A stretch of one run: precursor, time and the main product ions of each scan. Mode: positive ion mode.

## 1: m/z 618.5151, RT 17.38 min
mass/charge = 255.2963 279.2863 305.1253 313.3570 314.3568 335.2637 336.3405 339.2579 340.1660 361.1997 362.2780 549.8884 573.3470 599.7764 600.6183
intensity = 11 6 7 28 21 17 13 33 22 100 67 14 5 4 12

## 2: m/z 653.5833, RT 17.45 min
mass/charge = 231.2299 246.2296 334.2285 355.3122 356.3065 379.3151 380.3071 410.6776 438.4546 464.2661 491.7005 492.5200 517.0510 517.9077 525.6364 576.4571 585.8105 607.0325 607.5455 617.9091 618.5921 635.8320 636.3825 644.8561
intensity = 7 7 7 76 100 23 50 15 4 23 36 81 17 17 4 16 46 9 4 4 10 19 31 11

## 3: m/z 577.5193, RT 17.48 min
mass/charge = 135.1808 151.1384 163.1054 239.1891 247.2001 265.1965 313.2366 321.2222 503.3957
intensity = 9 10 5 23 28 100 31 15 9

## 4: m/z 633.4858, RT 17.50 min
mass/charge = 275.0909 277.2727 291.1398 293.1365 297.2727 323.3289 339.3636 351.2170 395.8182 405.2730 445.6820 468.7273 489.1818 496.5912 498.0909 506.7774 557.1309 559.4545 564.8629 587.2204 588.1818 615.2532 615.7920
intensity = 5 5 10 11 5 14 7 12 5 23 15 5 5 13 6 17 12 6 36 15 5 100 40

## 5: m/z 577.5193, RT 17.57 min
mass/charge = 137.1438 151.1090 163.1997 239.0660 247.2708 265.1963 313.2619 321.1221 503.5281
intensity = 6 8 6 24 31 100 26 12 12

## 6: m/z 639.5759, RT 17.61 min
mass/charge = 337.3731 338.4163 339.2153 340.1758 341.2299 342.2273 604.4387 622.2510 622.8267
intensity = 5 5 45 49 17 23 100 60 14

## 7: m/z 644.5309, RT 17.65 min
mass/charge = 303.1661 305.2677 306.2321 338.2052 339.2225 340.2953 359.2625 360.3070 361.1994 362.2341 576.0307 576.8318 626.6511
intensity = 7 19 7 5 53 31 25 14 100 91 4 5 6

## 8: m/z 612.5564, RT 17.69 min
mass/charge = 313.2250 339.2274 357.0818 577.4639 594.7656 595.3867
intensity = 76 60 6 100 26 91

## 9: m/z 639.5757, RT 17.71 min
mass/charge = 283.2520 311.3454 339.2447 340.2536 341.2487 342.2199 603.5229 604.4654 621.9947 622.5164
intensity = 5 5 46 48 21 19 6 100 42 45

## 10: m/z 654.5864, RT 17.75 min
mass/charge = 341.2286 355.2847 380.4629 381.3252 383.2220 465.3789 467.2813 491.9477 493.2821 517.9554 521.4396 549.6340 577.3145 586.8199 596.2737 619.6342 637.2631
intensity = 4 100 7 65 50 25 12 5 35 5 13 8 12 5 7 15 31

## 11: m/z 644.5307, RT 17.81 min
mass/charge = 303.2029 305.1744 306.1493 337.2810 339.3222 340.2589 341.2543 342.3087 359.1584 360.2366 361.1961 362.2006 363.2406 455.3560 626.5300
intensity = 9 29 14 5 46 28 6 4 20 15 100 70 5 4 7

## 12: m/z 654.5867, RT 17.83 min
mass/charge = 355.2533 362.8627 379.2231 380.1421 381.3436 383.4249 409.4152 411.2630 439.4489 465.3877 493.3589 586.6346 608.6797 618.9618 637.1811
intensity = 100 4 6 6 58 17 5 10 6 31 59 6 7 5 53

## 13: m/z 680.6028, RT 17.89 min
mass/charge = 381.3396 383.2229 407.4446 409.3242 439.4250 463.3142 491.3859 543.9604 567.8644 575.3889 603.4918 611.8641 644.1317 645.4074 662.4072 663.5540
intensity = 23 100 91 21 15 9 31 9 6 23 10 9 7 39 11 45

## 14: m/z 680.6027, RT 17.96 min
mass/charge = 297.3242 313.2314 380.0909 381.2677 383.3231 407.2309 409.4126 465.4113 491.4069 519.4075 544.9563 555.2288 575.5921 577.4107 595.8599 599.0414 608.6812 612.6824 617.4572 663.0710 663.7289 668.4404 672.5455
intensity = 9 16 4 60 100 19 8 9 18 14 10 8 78 14 12 9 17 12 15 52 30 33 5

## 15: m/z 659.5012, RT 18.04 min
mass/charge = 213.1818 221.2772 321.1428 336.2103 371.1931 377.3636 460.3636 487.0000 508.7753 515.1746 523.9553 543.6748 552.8649 558.3151 590.8013 591.7273 614.0802 641.9568 642.4707
intensity = 6 23 14 40 27 5 6 8 13 29 11 18 13 11 67 6 31 100 56

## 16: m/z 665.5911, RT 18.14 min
mass/charge = 337.3159 338.3447 367.2475 367.7809 368.3105 528.8010 596.7188 602.7922 608.6096 609.3493 630.5231 647.5217 648.3931
intensity = 10 5 5 8 7 7 11 6 4 12 100 9 96

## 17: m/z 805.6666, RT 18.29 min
mass/charge = 404.9091 504.3690 574.3236 575.4999 599.6364 601.4911 602.8182 668.8674 692.7723 736.6620 737.1818 737.6952 758.3636 787.6364
intensity = 4 30 11 9 7 12 5 16 8 100 4 33 4 5

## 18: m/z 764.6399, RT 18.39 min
mass/charge = 465.4195 467.4016 491.3377 493.3894 575.3849 729.6661 747.6185
intensity = 17 52 100 9 26 7 6

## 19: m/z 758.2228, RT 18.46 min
mass/charge = 248.9860 265.1020 280.9910 298.7892 341.0753 355.0784 414.9484 428.9653 502.8140 740.4402
intensity = 4 4 100 6 17 9 7 29 36 16

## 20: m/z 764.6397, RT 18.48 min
mass/charge = 465.4005 467.3217 491.3966 493.2803 575.4390 729.6086 747.2277 747.8094
intensity = 11 46 100 9 30 6 5 4

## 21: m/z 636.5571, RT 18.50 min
mass/charge = 263.3142 305.2636 337.3143 339.3399 341.1690 567.7744 568.8121 601.5723 619.1856
intensity = 4 6 35 21 6 11 22 100 94

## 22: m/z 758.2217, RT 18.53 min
mass/charge = 248.9375 265.0292 267.0751 281.0440 340.9418 355.0136 414.9246 428.9149 502.8307 740.5187
intensity = 6 7 4 100 16 8 9 33 37 7

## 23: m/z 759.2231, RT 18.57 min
mass/charge = 248.9941 264.9446 281.0088 282.0255 340.9211 342.0651 355.1294 415.0370 416.0464 428.9585 429.9588 502.8461 503.8455 741.6705
intensity = 6 6 100 48 16 10 6 5 5 18 18 23 35 5

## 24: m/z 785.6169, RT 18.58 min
mass/charge = 184.1954 503.4059 617.4539 645.7606 648.8352 716.6479 717.2100 717.7761 754.7377 767.7812
intensity = 15 12 21 9 58 100 15 26 17 8

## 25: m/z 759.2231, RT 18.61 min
mass/charge = 248.9556 265.0692 281.0045 281.9936 340.9341 342.0633 355.0278 356.1053 414.9911 416.0453 428.9900 429.9488 502.8288 503.9513 741.5089
intensity = 6 6 100 49 15 11 8 5 7 4 24 23 20 34 5

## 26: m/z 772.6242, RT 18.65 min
mass/charge = 197.2407 209.0755 217.1819 259.3138 261.1310 267.0899 336.8631 368.8643 377.2360 453.5005 457.5008 489.4203 499.0474 503.2211 515.1938 523.3141 526.4099 527.4113 599.3103 620.5552 635.4732 657.5864 663.5043 700.2905 703.7401 704.8594 727.7839 754.2373
intensity = 54 14 14 11 14 20 9 19 18 11 9 35 11 11 74 10 78 24 11 22 15 10 10 29 82 11 100 17

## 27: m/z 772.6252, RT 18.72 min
mass/charge = 197.1506 205.1356 217.2246 231.2566 237.1706 259.3080 295.1393 311.2284 343.1320 353.2370 381.2759 473.3119 487.5873 489.4455 526.4221 531.6744 535.5031 600.5025 601.3235 635.9915 636.6844 688.0423 699.1323 703.9521 709.7104 726.0024 727.5911 755.6378
intensity = 100 7 24 15 13 6 9 6 7 8 10 7 9 12 43 6 7 6 6 8 8 7 12 10 14 10 76 17

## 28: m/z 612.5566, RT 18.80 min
mass/charge = 221.0900 264.2976 267.1305 269.1042 281.1635 282.1689 283.0953 313.1831 339.1967 341.3846 354.9678 355.9346 356.9964 477.0586 544.7620 577.5698 594.9416
intensity = 5 5 8 8 6 4 4 8 19 7 42 31 100 5 9 18 7

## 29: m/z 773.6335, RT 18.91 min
mass/charge = 181.2275 197.0437 258.2248 272.8182 283.3178 294.6819 327.3669 353.2697 440.3519 490.4115 497.5908 507.9091 516.2728 517.6846 527.6890 544.4545 592.3636 597.5455 622.7679 636.7817 671.3114 672.1818 696.3636 704.7972 723.6871 727.3280 728.7310 756.6014
intensity = 9 22 9 4 16 10 18 20 20 18 12 7 4 13 39 5 4 4 16 71 21 5 7 100 17 14 64 14

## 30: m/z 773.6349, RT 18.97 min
mass/charge = 195.2340 197.1389 219.1386 238.2276 328.3151 359.4057 396.3097 427.4105 486.5075 488.3221 490.2238 517.3252 519.4566 526.4149 527.5518 597.4966 622.8650 632.6312 636.6813 645.2283 696.7273 704.6215 705.5989 726.7755 727.6302 728.6457 749.9520 756.6102
intensity = 10 89 9 9 8 11 11 8 11 12 13 10 15 14 53 9 9 20 36 8 5 100 47 10 19 21 9 39

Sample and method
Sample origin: Mus musculus
Acquired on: LTQ-FT Thermo Scientific
Material: hepatocyte lipid droplets
Treatment: fasted, normal chow diet
Genotype: wild type
Method: TG positive mode LC-MS, LTQ ion trap
Dataset: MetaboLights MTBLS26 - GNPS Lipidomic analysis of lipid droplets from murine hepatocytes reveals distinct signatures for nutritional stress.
